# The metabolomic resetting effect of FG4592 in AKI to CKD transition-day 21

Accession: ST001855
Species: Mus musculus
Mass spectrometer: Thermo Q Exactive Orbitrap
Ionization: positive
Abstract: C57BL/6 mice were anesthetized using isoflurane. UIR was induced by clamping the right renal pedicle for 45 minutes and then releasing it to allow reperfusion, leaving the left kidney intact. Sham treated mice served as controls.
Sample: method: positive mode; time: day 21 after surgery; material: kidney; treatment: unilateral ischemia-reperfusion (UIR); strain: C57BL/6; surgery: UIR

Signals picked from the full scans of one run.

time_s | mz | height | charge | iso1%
35 | 143.0 | 1.9e6 | - | -
35 | 83.1 | 1.9e6 | - | -
35 | 84.0 | 1.4e6 | - | -
35 | 167.1 | 1.1e6 | - | -
35 | 86.1 | 9.3e5 | - | -
35 | 90.1 | 8.3e5 | - | -
35 | 138.1 | 8.1e5 | - | -
35 | 114.1 | 8.0e5 | - | -
35 | 131.0 | 7.4e5 | - | -
35 | 128.0 | 7.3e5 | - | -
35 | 112.1 | 7.1e5 | - | -
35 | 183.1 | 4.6e5 | - | -
35 | 223.1 | 4.3e5 | - | -
35 | 153.1 | 4.3e5 | - | -
35 | 122.1 | 4.3e5 | - | -
35 | 186.1 | 4.0e5 | - | -
35 | 139.1 | 3.8e5 | - | -
35 | 167.0 | 3.7e5 | - | -
35 | 204.1 | 3.6e5 | - | -
35 | 84.1 | 3.4e5 | - | -
35 | 96.0 | 3.0e5 | - | -
35 | 124.1 | 2.8e5 | - | -
35 | 162.1 | 2.6e5 | - | -
36 | 118.1 | 4.3e6 | - | -
36 | 155.0 | 4.1e6 | - | -
36 | 115.0 | 2.5e6 | - | -
36 | 151.1 | 2.4e6 | - | -
36 | 200.0 | 2.3e6 | - | -
36 | 136.1 | 1.2e6 | - | -
36 | 166.1 | 1.1e6 | 1 | 12
36 | 114.1 | 9.0e5 | - | -
36 | 120.1 | 6.5e5 | - | -
36 | 111.1 | 5.0e5 | - | -
36 | 195.1 | 3.5e5 | - | -
36 | 185.0 | 2.5e5 | - | -
36 | 177.1 | 2.4e5 | - | -
36 | 139.1 | 2.3e5 | - | -
38 | 144.1 | 2.7e6 | - | -
38 | 205.1 | 2.6e6 | 1 | 11
38 | 144.1 | 1.3e6 | - | -
38 | 166.1 | 1.0e6 | 1 | 13
38 | 86.1 | 8.4e5 | - | -
38 | 114.1 | 8.0e5 | - | -
38 | 158.1 | 6.2e5 | - | -
38 | 128.0 | 5.4e5 | - | -
38 | 224.1 | 4.9e5 | - | -
38 | 136.0 | 4.4e5 | - | -
38 | 183.1 | 3.5e5 | - | -
38 | 135.0 | 2.8e5 | - | -
39 | 151.1 | 2.2e6 | - | -
39 | 116.1 | 1.9e6 | 1 | 11
39 | 194.1 | 1.2e6 | - | -
39 | 199.2 | 7.4e5 | 1 | 22
39 | 113.0 | 5.6e5 | - | -
39 | 160.0 | 4.8e5 | - | -
39 | 154.1 | 4.8e5 | - | -
39 | 125.1 | 4.4e5 | - | -
39 | 139.0 | 3.7e5 | - | -
39 | 158.0 | 3.2e5 | - | -
39 | 139.1 | 2.3e5 | - | -
41 | 132.1 | 2.5e6 | 1 | 4
41 | 101.1 | 2.0e6 | - | -
41 | 144.1 | 1.8e6 | - | -
41 | 126.1 | 1.2e6 | 1 | 13
41 | 140.1 | 5.3e5 | - | -
41 | 107.1 | 4.9e5 | - | -
41 | 125.1 | 4.5e5 | - | -
41 | 224.1 | 4.3e5 | - | -
41 | 123.0 | 3.7e5 | - | -
41 | 169.1 | 3.7e5 | - | -
41 | 168.1 | 3.2e5 | - | -
41 | 163.0 | 2.8e5 | - | -
41 | 113.1 | 2.5e5 | - | -
42 | 167.0 | 4.3e5 | - | -
42 | 237.2 | 4.0e5 | - | -
42 | 436.3 | 2.2e5 | - | -
43 | 146.1 | 8.8e5 | 1 | 10
43 | 138.1 | 7.6e5 | - | -
43 | 119.1 | 5.0e5 | - | -
43 | 152.1 | 4.8e5 | - | -
43 | 137.1 | 3.5e5 | - | -
43 | 121.1 | 3.3e5 | - | -
43 | 84.1 | 2.5e5 | - | -
43 | 117.1 | 2.1e5 | - | -
45 | 137.0 | 1.9e6 | - | -
45 | 194.1 | 1.1e6 | - | -
45 | 136.1 | 1.1e6 | - | -
45 | 167.1 | 7.5e5 | - | -
45 | 158.1 | 6.0e5 | - | -
45 | 167.1 | 2.7e5 | - | -
45 | 187.1 | 2.7e5 | - | -
45 | 154.1 | 2.5e5 | - | -
46 | 128.1 | 2.2e6 | - | -
46 | 160.0 | 9.2e5 | - | -
46 | 128.1 | 3.8e5 | - | -
48 | 171.1 | 2.4e6 | 1 | 10
48 | 143.0 | 1.6e6 | - | -
48 | 127.1 | 1.1e6 | - | -
48 | 132.1 | 9.7e5 | - | -
48 | 136.0 | 5.1e5 | - | -
48 | 154.1 | 4.6e5 | - | -
48 | 100.1 | 3.3e5 | - | -
48 | 135.1 | 2.9e5 | - | -
48 | 143.1 | 2.2e5 | - | -
48 | 181.1 | 2.1e5 | - | -
49 | 115.0 | 1.5e6 | - | -
49 | 102.1 | 1.3e6 | 1 | 10
49 | 224.1 | 5.4e5 | - | -
49 | 331.3 | 5.2e5 | - | -
49 | 140.1 | 4.9e5 | - | -
49 | 107.1 | 4.4e5 | - | -
49 | 84.1 | 2.5e5 | - | -
49 | 211.1 | 2.2e5 | - | -
51 | 146.1 | 6.8e5 | - | -
51 | 156.0 | 5.3e5 | - | -
51 | 152.1 | 4.2e5 | - | -
52 | 132.1 | 2.7e6 | - | -
52 | 102.1 | 2.1e6 | 1 | 6
52 | 137.1 | 2.0e6 | - | -
52 | 160.0 | 1.1e6 | - | -
52 | 111.1 | 7.2e5 | 1 | 14
52 | 206.1 | 3.9e5 | - | -
52 | 137.1 | 3.4e5 | - | -
52 | 137.1 | 2.6e5 | - | -
52 | 166.0 | 2.6e5 | - | -
54 | 171.1 | 2.3e6 | - | -
54 | 158.1 | 6.0e5 | - | -
54 | 107.1 | 5.2e5 | - | -
54 | 237.2 | 4.9e5 | - | -
54 | 140.1 | 4.6e5 | - | -
54 | 99.1 | 4.5e5 | - | -
55 | 143.0 | 1.6e6 | - | -
55 | 123.1 | 1.3e6 | - | -
55 | 126.1 | 1.1e6 | - | -
55 | 130.1 | 8.8e5 | 1 | 17
56 | 171.1 | 2.6e6 | - | -
56 | 177.0 | 1.2e6 | - | -
56 | 167.1 | 4.7e5 | - | -
56 | 152.1 | 3.7e5 | - | -
58 | 205.1 | 3.2e6 | - | -
58 | 132.1 | 2.5e6 | - | -
58 | 128.1 | 1.8e6 | - | -
58 | 301.1 | 9.9e5 | - | -
58 | 223.1 | 6.1e5 | - | -
58 | 137.1 | 3.7e5 | - | -
58 | 179.1 | 2.6e5 | - | -
59 | 171.1 | 2.4e6 | - | -
59 | 143.0 | 1.5e6 | - | -
59 | 115.0 | 1.2e6 | - | -
59 | 130.1 | 1.0e6 | 1 | 15
59 | 166.1 | 7.6e5 | - | -
59 | 132.1 | 6.7e5 | - | -
59 | 190.1 | 5.0e5 | - | -
59 | 154.0 | 3.3e5 | - | -
59 | 187.1 | 2.8e5 | - | -
59 | 182.1 | 2.3e5 | - | -
61 | 137.0 | 2.2e6 | - | -
61 | 101.1 | 2.1e6 | - | -
61 | 124.0 | 1.0e6 | - | -
61 | 136.1 | 8.4e5 | - | -
61 | 156.1 | 3.4e5 | - | -
62 | 155.0 | 1.2e6 | - | -
62 | 138.1 | 6.7e5 | - | -
62 | 199.2 | 6.7e5 | - | -
62 | 167.1 | 4.9e5 | - | -
62 | 153.1 | 4.3e5 | - | -
62 | 128.1 | 4.2e5 | - | -
62 | 136.1 | 4.1e5 | - | -
64 | 143.0 | 1.2e6 | - | -
64 | 120.1 | 2.5e5 | - | -
65 | 160.0 | 2.4e6 | - | -
65 | 144.1 | 1.2e6 | - | -
65 | 194.1 | 7.8e5 | 1 | 17
65 | 185.0 | 3.1e5 | - | -
65 | 139.1 | 3.0e5 | - | -
65 | 112.0 | 2.5e5 | - | -
65 | 173.0 | 2.2e5 | - | -
67 | 114.0 | 3.5e6 | - | -
67 | 183.0 | 3.1e6 | - | -
67 | 142.0 | 2.4e6 | 1 | 7
67 | 155.0 | 1.9e6 | - | -
67 | 143.0 | 1.6e6 | - | -
67 | 132.0 | 1.3e6 | - | -
67 | 391.3 | 8.1e5 | - | -
67 | 99.1 | 5.4e5 | - | -
67 | 138.1 | 5.0e5 | - | -
67 | 99.0 | 4.0e5 | - | -
67 | 140.0 | 3.8e5 | - | -
67 | 135.0 | 2.6e5 | - | -
67 | 172.2 | 2.5e5 | - | -
67 | 174.1 | 2.3e5 | - | -
68 | 146.2 | 2.5e6 | - | -
68 | 160.0 | 1.5e6 | - | -
68 | 224.9 | 9.8e5 | - | -
68 | 199.2 | 6.7e5 | - | -
68 | 225.2 | 3.0e5 | - | -
68 | 160.2 | 2.3e5 | - | -
69 | 95.0 | 2.7e6 | - | -
69 | 137.1 | 2.1e6 | - | -
69 | 83.0 | 2.0e6 | - | -
